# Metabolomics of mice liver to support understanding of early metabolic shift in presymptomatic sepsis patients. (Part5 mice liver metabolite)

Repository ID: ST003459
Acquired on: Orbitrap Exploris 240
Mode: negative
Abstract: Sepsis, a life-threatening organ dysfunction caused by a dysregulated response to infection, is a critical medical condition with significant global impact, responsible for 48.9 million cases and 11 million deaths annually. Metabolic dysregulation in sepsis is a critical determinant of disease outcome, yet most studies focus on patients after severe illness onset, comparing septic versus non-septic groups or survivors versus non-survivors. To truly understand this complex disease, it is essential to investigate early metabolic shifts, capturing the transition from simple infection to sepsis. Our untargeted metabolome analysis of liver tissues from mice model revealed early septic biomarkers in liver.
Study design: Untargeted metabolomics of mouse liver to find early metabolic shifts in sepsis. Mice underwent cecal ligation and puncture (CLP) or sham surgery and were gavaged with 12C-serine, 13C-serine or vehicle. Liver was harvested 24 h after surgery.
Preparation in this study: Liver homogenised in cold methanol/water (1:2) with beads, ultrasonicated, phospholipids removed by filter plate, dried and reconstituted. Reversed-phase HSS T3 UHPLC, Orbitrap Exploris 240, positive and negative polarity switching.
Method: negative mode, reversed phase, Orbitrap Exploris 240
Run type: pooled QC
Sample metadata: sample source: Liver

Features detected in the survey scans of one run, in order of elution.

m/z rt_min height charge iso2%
336.026 8.13 8.5e4 - -
394.085 8.13 6.7e4 - -
404.114 8.13 4.1e4 - -
411.306 8.14 1.1e5 - -
178.904 8.14 3.9e4 - -
602.792 8.16 9.1e4 - -
289.895 8.16 4.6e4 - -
129.867 8.18 1.4e5 - -
122.894 8.18 8.9e4 - -
223.901 8.18 8.5e4 - -
158.939 8.19 3.8e4 - -
411.881 8.21 7.3e4 - -
207.931 8.21 4.9e4 - -
393.894 8.21 4.9e4 - -
390.872 8.21 3.7e4 - -
476.776 8.22 1.7e5 - -
242.082 8.22 5.7e4 - -
619.767 8.22 5.3e4 - -
514.894 8.22 5.3e4 - -
209.919 8.22 4.9e4 - -
426.829 8.22 4.2e4 - -
676.797 8.23 7.4e4 - -
295.137 8.23 4.6e4 - -
143.932 8.23 4.5e4 - -
294.870 8.23 3.8e4 - -
237.931 8.25 5.0e4 - -
224.909 8.25 3.8e4 - -
136.984 8.25 3.8e4 - -
219.951 8.26 8.0e4 - -
136.902 8.26 5.6e4 - -
206.855 8.26 5.3e4 - -
508.874 8.26 5.1e4 - -
178.911 8.26 4.4e4 - -
556.817 8.26 4.3e4 - -
104.929 8.26 3.8e4 - -
622.707 8.27 6.8e4 - -
207.976 8.27 5.3e4 - -
478.777 8.27 5.1e4 - -
582.881 8.27 4.8e4 - -
738.768 8.27 4.3e4 - -
278.890 8.27 4.2e4 - -
343.893 8.27 3.9e4 - -
470.979 8.28 2.3e5 - -
456.006 8.28 1.5e5 - -
525.988 8.28 1.1e5 - -
102.934 8.28 8.4e4 - -
444.022 8.28 8.3e4 - -
437.944 8.28 5.6e4 - -
669.749 8.28 3.8e4 - -
162.893 8.29 5.4e4 - -
106.944 8.29 4.5e4 - -
227.901 8.29 4.0e4 - -
151.884 8.30 6.4e4 - -
622.761 8.30 5.0e4 - -
505.801 8.30 4.8e4 - -
524.775 8.30 4.0e4 - -
231.871 8.30 4.0e4 - -
436.132 8.30 3.8e4 - -
476.831 8.31 4.9e4 - -
660.824 8.31 4.4e4 - -
678.796 8.31 3.8e4 - -
240.872 8.33 1.2e5 - -
223.901 8.34 8.4e4 - -
180.906 8.34 8.2e4 - -
102.934 8.34 7.3e4 - -
670.780 8.34 7.0e4 - -
343.212 8.34 4.5e4 - -
169.925 8.35 2.2e5 - -
378.918 8.35 1.1e5 - -
235.858 8.35 7.4e4 - -
174.908 8.35 6.6e4 - -
83.931 8.35 5.9e4 - -
330.899 8.35 4.1e4 - -
573.789 8.35 4.0e4 - -
285.853 8.35 3.8e4 - -
149.887 8.36 2.3e5 - -
185.845 8.36 1.8e5 - -
294.953 8.36 5.9e4 - -
654.805 8.36 3.9e4 - -
195.874 8.37 8.5e4 - -
473.836 8.37 7.6e4 - -
324.835 8.37 5.6e4 - -
199.887 8.37 4.2e4 - -
243.890 8.38 1.9e5 - -
462.805 8.38 8.1e4 - -
440.886 8.38 6.6e4 - -
172.894 8.38 4.7e4 - -
199.900 8.38 4.6e4 - -
576.862 8.38 4.5e4 - -
520.910 8.38 3.9e4 - -
325.833 8.39 6.3e4 - -
219.951 8.41 8.9e4 - -
672.780 8.41 3.9e4 - -
439.889 8.42 6.1e4 - -
353.849 8.42 5.9e4 - -
437.222 8.42 5.6e4 - -
453.787 8.42 5.5e4 - -
410.812 8.42 3.8e4 - -
242.944 8.44 1.8e5 - -
328.213 8.44 1.7e5 - -
170.910 8.44 5.9e4 - -
286.052 8.44 5.5e4 - -
349.836 8.45 1.7e5 - -
133.907 8.45 1.4e5 - -
193.857 8.45 6.6e4 - -
485.069 8.45 5.6e4 - -
155.897 8.45 4.4e4 - -
456.862 8.46 1.3e5 - -
242.887 8.46 7.0e4 - -
260.917 8.46 4.8e4 - -
620.764 8.47 9.3e4 - -
216.864 8.48 9.4e4 - -
193.877 8.49 2.2e5 - -
524.849 8.49 1.1e5 - -
102.934 8.49 8.3e4 - -
205.014 8.49 7.8e4 - -
624.707 8.49 4.9e4 - -
159.008 8.49 4.2e4 - -
219.951 8.50 8.1e4 - -
387.287 8.50 8.0e4 - -
333.136 8.51 2.0e5 - -
230.843 8.51 1.6e5 - -
186.904 8.51 1.5e5 - -
159.897 8.51 1.4e5 - -
150.877 8.51 1.4e5 - -
163.847 8.51 1.2e5 - -
401.123 8.51 1.2e5 - -
163.897 8.51 9.9e4 - -
247.902 8.51 8.6e4 - -
213.873 8.51 8.3e4 - -
121.904 8.51 7.5e4 - -
145.924 8.51 7.3e4 - -
241.914 8.51 6.5e4 - -
283.856 8.51 5.9e4 - -
142.914 8.52 2.5e5 - -
119.908 8.52 2.2e5 - -
157.899 8.52 2.0e5 - -
228.846 8.52 1.7e5 - -
350.125 8.52 1.5e5 - -
214.867 8.52 1.4e5 - -
161.850 8.52 1.3e5 - -
293.885 8.52 1.1e5 - -
209.834 8.52 1.1e5 - -
134.895 8.52 9.0e4 - -
184.856 8.52 7.5e4 - -
601.762 8.52 7.0e4 - -
191.860 8.52 6.8e4 - -
517.968 8.52 6.7e4 - -
183.856 8.52 6.3e4 - -
141.913 8.52 4.4e4 - -
380.922 8.52 4.3e4 - -
87.925 8.52 4.1e4 - -
397.139 8.52 4.0e4 - -
114.949 8.52 3.7e4 - -
183.848 8.53 2.0e5 - -
233.861 8.53 8.6e4 - -
171.879 8.53 4.4e4 - -
604.792 8.53 4.1e4 - -
141.936 8.53 4.1e4 - -
611.718 8.53 3.7e4 - -
170.871 8.55 2.2e5 - -
229.874 8.55 1.1e5 - -
123.878 8.55 9.7e4 - -
216.883 8.55 6.3e4 - -
310.857 8.55 5.2e4 - -
171.886 8.55 4.2e4 - -
172.909 8.55 4.2e4 - -
498.785 8.55 4.1e4 - -
355.849 8.55 3.9e4 - -
214.880 8.55 3.7e4 - -
123.902 8.56 2.1e5 - -
219.950 8.56 9.6e4 - -
222.901 8.56 5.2e4 - -
544.819 8.56 4.6e4 - -
365.140 8.57 1.6e5 - -
521.774 8.57 1.1e5 - -
433.128 8.57 8.3e4 - -
210.867 8.57 6.6e4 - -
382.131 8.57 6.3e4 - -
237.873 8.57 6.1e4 - -
511.071 8.57 5.7e4 - -
480.811 8.57 4.8e4 - -
657.749 8.57 4.7e4 - -
443.083 8.58 5.7e4 - -
339.807 8.58 4.9e4 - -
309.153 8.58 4.1e4 - -
104.929 8.58 4.0e4 - -
176.949 8.58 3.8e4 - -
534.805 8.59 1.4e5 - -
303.913 8.59 1.2e5 - -
219.950 8.59 6.7e4 - -
458.862 8.59 4.6e4 - -
103.920 8.59 4.2e4 - -
91.912 8.60 1.3e5 - -
792.690 8.60 9.2e4 - -
204.018 8.60 4.3e4 - -
324.908 8.60 4.0e4 - -
209.919 8.60 4.0e4 - -
158.908 8.61 1.9e5 - -
114.918 8.61 9.6e4 - -
